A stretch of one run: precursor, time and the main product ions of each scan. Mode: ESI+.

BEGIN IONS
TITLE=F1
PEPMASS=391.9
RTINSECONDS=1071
112.5 66
148.9 811
149.9 21
166.6 318
258.5 29
259.6 36
260.4 678
277.7 32
278.6 999
279.7 40
END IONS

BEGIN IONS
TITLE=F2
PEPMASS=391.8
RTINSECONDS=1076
112.6 62
148.9 716
166.7 332
259.3 85
260.4 604
278.6 999
279.6 21
END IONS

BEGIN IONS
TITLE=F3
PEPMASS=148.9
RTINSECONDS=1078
57.4 14
72.4 19
73.0 9
102.6 13
104.7 11
116.6 57
127.6 43
130.7 10
131.6 21
133.7 14
135.8 30
148.8 999
END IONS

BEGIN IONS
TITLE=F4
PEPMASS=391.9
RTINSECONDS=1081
112.6 40
148.9 644
166.6 235
259.4 65
260.4 470
278.6 999
279.7 33
END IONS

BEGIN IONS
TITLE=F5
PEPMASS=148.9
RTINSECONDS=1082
58.4 22
86.0 17
92.8 19
100.8 15
104.5 51
115.9 35
116.5 57
121.9 7
130.8 14
131.7 87
134.5 20
148.8 999
END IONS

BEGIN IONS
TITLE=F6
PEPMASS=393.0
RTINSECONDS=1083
112.6 36
113.6 86
148.8 944
150.0 416
150.9 140
166.7 538
167.6 226
168.8 51
253.8 48
258.0 84
259.1 58
260.4 436
261.4 571
262.3 59
278.0 130
278.8 503
279.6 999
280.6 466
348.6 31
364.7 20
392.7 105
END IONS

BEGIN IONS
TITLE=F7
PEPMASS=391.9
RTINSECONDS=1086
112.4 50
148.9 652
149.7 27
166.6 293
258.9 41
260.3 465
277.7 33
278.7 999
END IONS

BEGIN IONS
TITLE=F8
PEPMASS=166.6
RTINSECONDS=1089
94.6 32
104.7 41
120.0 34
120.8 54
122.7 20
123.7 16
124.7 78
133.3 16
134.7 37
138.8 35
147.4 18
148.7 534
149.7 61
150.4 14
152.5 46
162.9 43
166.8 999
END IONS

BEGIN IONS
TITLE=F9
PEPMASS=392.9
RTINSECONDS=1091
111.6 21
112.4 24
113.5 32
148.9 613
149.9 338
150.9 52
163.8 32
166.6 239
167.6 210
168.6 52
180.5 28
254.5 21
256.7 30
258.3 23
259.2 42
260.2 269
260.9 288
261.5 349
262.5 30
277.5 28
278.6 666
279.6 999
280.7 136
314.3 20
363.7 25
375.3 23
END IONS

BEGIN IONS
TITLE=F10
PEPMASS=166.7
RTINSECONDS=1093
81.7 18
104.6 25
106.8 17
119.7 30
120.7 12
124.7 91
134.6 70
138.6 54
148.7 454
149.7 70
151.1 10
152.2 30
157.8 24
165.2 22
166.9 999
END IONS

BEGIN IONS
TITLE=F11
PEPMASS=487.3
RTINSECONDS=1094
216.9 331
285.8 304
332.6 361
344.3 638
370.6 318
376.5 523
439.3 598
440.7 596
454.7 999
458.0 547
468.9 400
478.6 403
END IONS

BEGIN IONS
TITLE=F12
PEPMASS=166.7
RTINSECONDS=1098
104.9 84
108.7 12
122.2 15
123.0 18
133.8 31
134.6 24
137.7 16
138.8 48
148.7 430
149.7 47
152.3 61
166.8 999
END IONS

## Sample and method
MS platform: LCQ Advantage
This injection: treatment: untreated; run type: medium control
Study: Biofilm inhibitor taurolithocholic acid alters colony morphology, specialized metabolism, and virulence of Pseudomonas aeruginosa
Keywords: Bile acids, biofilms, taurolithocholic acid
